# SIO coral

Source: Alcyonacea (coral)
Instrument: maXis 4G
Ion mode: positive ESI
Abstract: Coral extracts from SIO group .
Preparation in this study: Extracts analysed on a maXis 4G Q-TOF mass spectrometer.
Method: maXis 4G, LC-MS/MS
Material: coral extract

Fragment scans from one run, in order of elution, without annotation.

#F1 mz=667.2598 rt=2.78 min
667.2581;100
263.1169;89
435.1551;37
264.1205;32
222.0909;29
394.1247;22
307.1051;21
270.0834;20
334.0873;16
223.0926;15
155.0324;15
246.0851;13
218.0850;12
319.1465;12
192.0984;11
395.1349;11
271.0891;10
568.1978;10
199.1813;10
244.0940;9
281.1021;9
665.3134;9
229.1512;8
479.1456;8
289.0981;8
461.1252;8
600.2478;8
215.1156;7
433.1632;7
576.7040;7
320.1432;7
452.1328;7
229.0628;7
451.1329;7
665.2463;7
128.1065;7

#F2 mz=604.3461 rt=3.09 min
604.3458;100
227.1018;15
466.2890;9
451.7816;8
572.3489;7
595.8289;7
465.7938;7
186.1222;7
199.1093;7
287.9883;6
112.0837;6
423.1927;6
555.3088;6
596.3369;6
298.1542;5
431.2976;5
211.0965;5
572.8367;5
207.1181;5
293.1345;5
425.2805;5
494.3290;5
497.7866;5
498.3054;5
567.2645;5
253.1322;5
333.1832;5
338.7497;5
382.6934;5
392.7221;5
491.3095;5
555.8017;5
590.3465;5
153.1010;5
602.3584;5
327.1706;4

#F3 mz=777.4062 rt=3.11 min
150.0905;100
164.1066;56
568.2993;50
777.4071;47
569.3057;27
387.1870;20
363.2281;20
210.1122;19
236.0934;17
277.1898;13
292.1541;13
373.2121;13
340.1536;12
149.0814;11
151.0932;11
176.0686;9
473.2264;9
474.2321;9
540.3044;8
211.1081;7
118.0626;7
165.1111;6
196.0953;6
278.1836;6
541.2984;6
570.3193;6
131.0505;6
341.1566;6
236.1297;5
144.0665;5
346.2052;5
164.0716;5
211.1501;5
264.1588;5
170.1458;5
521.2704;5

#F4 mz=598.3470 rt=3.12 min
150.0904;100
391.2198;81
148.1110;70
598.3489;33
149.1147;26
392.2246;24
186.1471;14
214.1441;13
389.2440;10
144.0833;9
194.1124;9
199.1458;9
151.0955;8
133.0874;8
303.6781;8
149.0812;7
373.2024;7
179.0585;6
187.1509;6
362.2498;5
387.1787;5

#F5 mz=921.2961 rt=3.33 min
885.3149;100
921.3032;92
677.9810;89
100.1120;77
789.9873;76
565.9639;61
311.1008;58
573.1063;50
453.9386;47

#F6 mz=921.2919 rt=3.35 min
172.0072;100
677.9739;100
789.9917;84
885.3311;75
772.2427;74
222.1500;70
921.2974;70
233.1525;67
367.0414;67
553.6256;65
707.1343;61
196.0468;56
239.0836;51

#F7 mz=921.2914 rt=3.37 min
921.2981;100
789.9852;75
214.0502;57
100.1120;44
193.1276;34
172.0058;32
591.0752;31
698.5031;31
128.1067;30
121.0787;28
253.1847;28
353.8846;28
701.1952;28
903.2335;28
313.2172;27
772.1966;26

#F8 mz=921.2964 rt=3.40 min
214.0494;100
790.9956;83
921.2885;64
172.0060;60
367.0416;59
789.9965;56
713.2858;55
128.1066;52
207.0353;52
313.2125;48
385.1651;46
153.9914;44
593.0766;44
611.0870;39
672.2846;36
539.0229;35
772.2306;32
741.2073;31

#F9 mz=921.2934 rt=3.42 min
921.2914;100
367.0381;51
196.0396;49
281.1297;47
789.9900;46
385.0458;36
156.1002;32
369.0394;32
312.9955;31
214.0514;30
888.3376;28
772.2203;27
885.3210;27
235.1850;26
470.2595;26
530.7842;25
292.1296;24
180.1172;23
887.3314;20
678.9746;19
207.0309;18
545.9648;18
918.4312;17
178.0297;16
557.1106;16
886.3162;16
140.1067;15
555.1064;15

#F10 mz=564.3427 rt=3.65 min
564.3431;100
131.0492;61
306.1477;42
437.2419;15
100.1115;13
114.0906;11
103.0525;11
438.2501;9
142.0870;8
176.1089;6
132.0527;6
162.9934;6
231.0833;6
247.0869;5
235.0691;5
307.1503;5
451.0565;5
497.3427;5
98.1110;5
131.0763;5
287.1948;5
153.0685;4
287.1273;4
306.0545;3
114.1302;3
101.1156;3

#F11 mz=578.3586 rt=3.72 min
578.3575;100
114.1272;67
115.1320;6
346.1686;6
306.1557;5
192.1022;5
105.0672;4
131.0396;4
368.1444;4
233.0773;3

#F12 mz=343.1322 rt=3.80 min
306.1489;100
324.1607;87
131.0492;56
176.1082;53
343.1286;46
307.1481;35
251.0816;33
177.1079;31
325.1530;30
278.1151;30
132.0518;27
233.0704;25
264.0955;24
159.0840;23
260.2230;22
131.0877;21
250.0723;21
103.0526;20
176.0686;20
222.0271;15

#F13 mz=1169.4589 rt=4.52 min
713.1584;100
715.1568;81
714.1629;35
716.1599;31
677.1857;30
479.2852;30
679.1851;19
678.1857;17
717.1537;13
480.2897;12
680.1846;9
713.0750;8
713.0394;6
696.1849;5
519.1766;5
681.1975;4
693.1884;4
718.1548;4
873.4670;4
435.1195;3
679.5640;3
715.6542;3
633.1907;3
677.0860;3
692.1860;3
716.0381;3
481.2915;3
713.2731;3
677.2687;3
681.1606;3
716.4197;3
695.1854;3
716.3604;3
714.0082;3
477.2816;3
634.1943;3

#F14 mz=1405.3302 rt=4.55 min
713.1581;100
715.1574;70
714.1636;32
716.1624;26
677.1882;14
717.1508;14
716.4373;9
1405.3303;9
679.1848;7
718.1608;7
717.4266;5
695.1784;5
1403.3229;4
718.0938;3
694.1770;3
713.0744;3
713.3828;3
720.3718;3
680.1771;3
678.1895;3
718.4332;2
691.1619;2
693.1652;2

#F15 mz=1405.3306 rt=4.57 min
713.1599;100
715.1559;66
714.1700;42
716.4359;34
716.1652;33
717.1555;23
677.1876;10
679.1824;9
707.3671;9
720.3552;8
719.1609;8
545.3214;8
714.6532;7
720.4518;7
717.4327;6
1405.3284;6
678.1792;6
710.1939;6
718.1431;5
680.1763;5
681.1913;5
716.3721;5

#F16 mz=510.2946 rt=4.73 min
329.2681;100
311.2547;77
510.2963;61
219.2135;54
238.2252;43
330.2719;42
135.1178;39
203.0498;35
237.2213;34
399.2671;29
255.2305;26
121.1040;24
220.2193;23
311.2017;23
156.0430;22
177.1657;22
331.2712;18
349.0802;17
136.1245;15
313.2577;15
167.0195;14
265.1362;14

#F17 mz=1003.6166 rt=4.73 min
513.3035;100
514.3052;34
237.2207;11
515.3123;11
510.2991;8
512.2804;6
329.2587;6
754.8549;6
713.1503;6
516.3115;5
981.5294;5
265.1423;5
445.1889;5
679.1725;4
514.2606;4
755.4489;4
678.1957;3
510.8034;3
715.1653;3

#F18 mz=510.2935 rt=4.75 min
329.2686;100
237.2167;58
311.2564;52
123.1153;20
266.1372;17
156.0376;16
147.0289;16
265.1355;15
330.2677;15
149.1316;14
109.0996;14
247.2249;13
277.2160;13
310.9853;13
158.9945;12
219.2088;10
121.1043;10
510.3003;10

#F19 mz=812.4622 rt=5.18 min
812.4615;100
156.1003;69
290.1560;51
243.1671;36
100.1120;30
128.1063;29
182.1171;22
213.1589;21
292.1661;19
156.0486;17
333.1262;17
570.3021;17
184.0422;15
308.1635;14
418.1776;14
554.3029;14
293.1738;13
485.2444;13
270.2115;13
291.1568;13
467.2338;13
116.0693;12
128.0880;12
407.2312;12
168.0473;11
246.1109;11
135.0811;10
236.1277;10
264.1263;10
273.1238;10
469.2476;9
423.2228;9
553.2850;9
157.0585;9
487.2608;9
201.1222;8

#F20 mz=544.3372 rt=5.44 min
164.1062;100
290.1379;60
291.1430;18
544.3298;16
99.0422;13
224.1624;13
165.1104;12
128.1078;8
156.0977;8
417.2314;8
292.1455;8
446.3017;7
236.1477;6
460.8064;5
132.0733;4
326.1972;4
498.9977;4
134.0614;4
225.1537;4
149.0843;3
262.1330;3

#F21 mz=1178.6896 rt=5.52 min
720.3751;100
721.3801;52
722.3773;14
481.3033;11
723.3802;9
312.1170;4
482.2968;3
720.7349;2
611.2881;2

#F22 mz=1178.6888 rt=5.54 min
720.3740;100
721.3777;41
722.3766;18
723.3831;6
481.2971;6
482.2973;4
720.5559;3
704.5736;2
483.3166;2
312.1120;2
721.2372;2

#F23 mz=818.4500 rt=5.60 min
818.4510;100
703.3868;27
522.2728;9
704.3904;9
594.2989;5
182.1134;4
509.2457;4
705.3867;4
595.2982;4
576.2783;3
523.2788;3
554.3187;3
264.1172;3
353.1245;3
675.3867;3
556.3022;3
681.4031;3
524.2744;2
463.2434;2
647.3583;2
429.2287;2
447.1935;2
182.0618;2
228.0935;2
504.2639;2
102.0555;2
213.1560;2
376.1976;2
555.3083;2
722.4048;2
706.3890;2
469.2108;2
292.1722;2
469.2570;2
596.3115;2
350.2139;1

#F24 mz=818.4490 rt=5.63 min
818.4481;100
703.3864;22
522.2737;12
704.3877;9
594.2922;6
576.2839;4
509.2399;4
523.2758;4
182.1177;3
554.3054;3
705.3881;3
464.2440;2
524.2632;2
292.1718;2
647.3660;2
504.2705;2
595.2939;2
491.2343;1
469.2509;1
578.3011;1
681.3967;1
555.3141;1
721.3883;1
510.2379;1
527.2923;1
607.3160;1
230.9681;1
343.1770;1
682.3962;1
351.2073;1
463.2362;1
481.3016;1
577.2962;1
596.2736;1
816.4890;1
293.1727;1

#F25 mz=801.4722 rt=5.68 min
797.4684;100
798.4688;93
156.1013;34
799.4703;33
128.1064;20
243.1683;13
555.3068;13
182.1161;12
100.1110;12
157.1021;11
292.1709;10
168.0464;10
470.2538;8
293.1751;8
244.1720;7
129.1096;7
208.0765;7
294.1670;6
209.0817;6
469.2496;6
276.1777;6
201.1228;6
213.1574;6
471.2542;5
264.1228;5
135.0811;5
169.0492;5
556.3080;5
585.3184;4
114.0537;4
183.1195;4
246.1123;4
796.4700;4
161.0580;4
519.3411;4
121.0663;4

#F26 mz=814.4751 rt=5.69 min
703.3823;100
522.2745;26
704.3886;23
594.2957;17
576.2947;17
182.0616;17
509.2369;15
182.1213;13
292.1718;10
293.1719;10
469.2435;9
681.4246;9
331.1457;8
532.2944;8
470.2564;8
538.2888;8
812.4562;8
228.1054;7
293.0969;7
425.1243;7
463.2371;7
156.0996;6
721.3959;6
504.2628;6
560.2935;6

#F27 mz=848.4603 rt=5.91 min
848.4597;100
694.3248;35
695.3250;31
579.2628;21
696.3427;17
512.3071;13
846.4926;13
580.2521;11
470.1750;9
807.9959;9
597.2621;7
147.1159;7
845.5001;5

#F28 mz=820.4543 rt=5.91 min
818.4512;100
820.4612;35
703.3838;31
522.2751;21
704.3867;20
705.3845;18
523.2795;10
577.2938;10
554.3113;10
647.3737;9
234.1084;8
594.2926;8
818.3542;8
597.2663;8
668.3334;7
669.3171;7
509.2360;7
468.3574;6
570.6707;6
576.2816;6
667.3061;6
682.3810;6
177.1099;5
818.5781;5
675.3901;5
150.1385;5
353.9108;5
523.1913;5
581.3096;5
182.1158;5
510.2408;5
264.1104;4
464.2280;4
361.1087;4
313.2747;4
469.2523;4

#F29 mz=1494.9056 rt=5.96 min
758.4440;100
759.4481;43
760.4504;12
698.4223;6
761.4515;3
638.4036;3
699.4235;2

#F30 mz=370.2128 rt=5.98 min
370.2129;100
107.0866;15
116.0690;11
119.0839;11
121.0990;10
109.1021;10
163.1077;10
135.1144;9
322.2004;9
159.1140;9
98.0603;8
134.0984;7
157.0159;7
139.0272;6
145.1027;6
259.1682;6
125.0973;6
196.1306;6
163.1481;5
191.1784;5
122.1042;5
147.0640;5
177.1315;5
335.2428;5
149.1312;4

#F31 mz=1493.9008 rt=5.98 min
758.4435;100
759.4490;41
760.4496;12
698.4247;5
699.4218;4
761.4551;4
736.4592;2

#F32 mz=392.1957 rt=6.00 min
392.1963;100
152.0329;5
225.0490;4

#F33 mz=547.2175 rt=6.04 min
547.2166;100
205.1204;29
245.1124;8
161.0954;7
222.1517;7
206.1266;7
359.1894;6
229.0352;6
181.0913;5
247.0649;5
153.0585;5
231.2103;5
471.4996;5
351.4122;5
371.0457;4
545.3420;4
236.1548;4

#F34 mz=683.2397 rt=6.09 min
683.2382;100
603.3131;44
415.2101;37
559.3232;37
621.2376;35
623.2372;27
439.1310;24
560.3293;23
189.1096;20
395.2030;19
604.3123;17
639.2539;16
641.2409;15
164.1062;14
227.0871;13
190.1168;12
229.1033;12
358.2031;10
421.1254;10
197.0803;9
379.0837;9
99.0462;9
624.2426;9
403.2186;9
263.0799;9
481.2790;9
440.1375;8
125.0604;8
153.0524;8
531.3218;7
357.2036;7
353.2108;7
276.1274;7
157.0867;6
335.1896;6
622.2451;6

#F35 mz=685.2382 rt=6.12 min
683.2414;100
685.2373;82
559.3305;46
623.2396;31
603.3109;31
621.2339;29
248.1255;27
415.2100;21
604.3199;20
641.2521;20
624.2397;19
639.2637;17
560.3234;17
197.0746;15
395.1945;14
276.1131;13
547.2913;12
164.1081;12
335.1984;11
396.2102;11
416.2250;10
541.2955;10
463.2729;9
403.2184;9
559.2407;9
642.2429;9
367.2121;8
159.0766;8
237.1440;8
528.2690;8
530.3182;8
279.0461;8
355.1715;8
623.0422;8
236.0648;7
227.0836;7

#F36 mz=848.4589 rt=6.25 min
848.4595;100
694.3243;57
695.3269;26
551.2687;13
335.2248;11
222.1419;10
597.2712;8
696.3207;7
808.0073;7
598.2775;6
694.1777;5
582.2941;5
490.3258;5
515.3466;5
483.1838;4
355.2756;4
579.2573;4
444.1909;3
830.4568;3
694.4538;3
337.2344;3
694.4025;3

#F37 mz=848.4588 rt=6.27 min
848.4594;100
694.3209;59
695.3260;23
696.3283;13
222.1476;10
551.2572;8
335.2301;7
597.2733;6
579.2588;5
699.2818;5
695.2579;4
336.2381;4
95.0658;4
410.1770;4
742.1650;4
593.2805;3
598.2672;3
274.1466;3
504.2324;3
581.2681;3
427.1914;3
808.9991;3
466.1589;2

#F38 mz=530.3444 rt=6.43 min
530.3444;100
442.2920;11
410.2639;3
443.2987;3
460.3053;2
384.2834;2
232.1443;2
428.2746;1
292.1839;1
341.1837;1
444.2795;1
164.1066;1
429.2971;1
430.2852;1
412.2801;1
178.1241;1
198.1077;1
446.2938;1
500.2763;1
165.0621;1
411.2686;1
258.1042;1
274.1488;1
307.1994;1
442.2363;1
293.1891;1
396.2500;1
306.1994;1
427.2694;1
161.0961;1
500.3397;1

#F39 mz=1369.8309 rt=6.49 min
862.4756;100
863.4752;58
864.4714;20
865.4745;7
625.2503;3
840.5104;3
530.3461;2
848.4656;2
531.3181;2

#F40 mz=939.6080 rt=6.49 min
335.2315;100
222.1470;64
336.2346;27
223.1506;12
324.2308;10
194.1514;8
658.4510;6
659.4547;5
337.2437;5
719.4586;4
545.3668;4
718.4655;4
196.1329;4
323.2397;4
785.5724;4
437.3140;3
605.3855;3
547.3656;3
546.3659;3
185.1253;3
100.1173;3
335.1656;3
438.3237;3
483.3185;2
462.3379;2
224.1563;2
272.1659;2
466.1485;2
568.3840;2
84.9890;2
201.0162;2
462.3058;2
786.5501;2
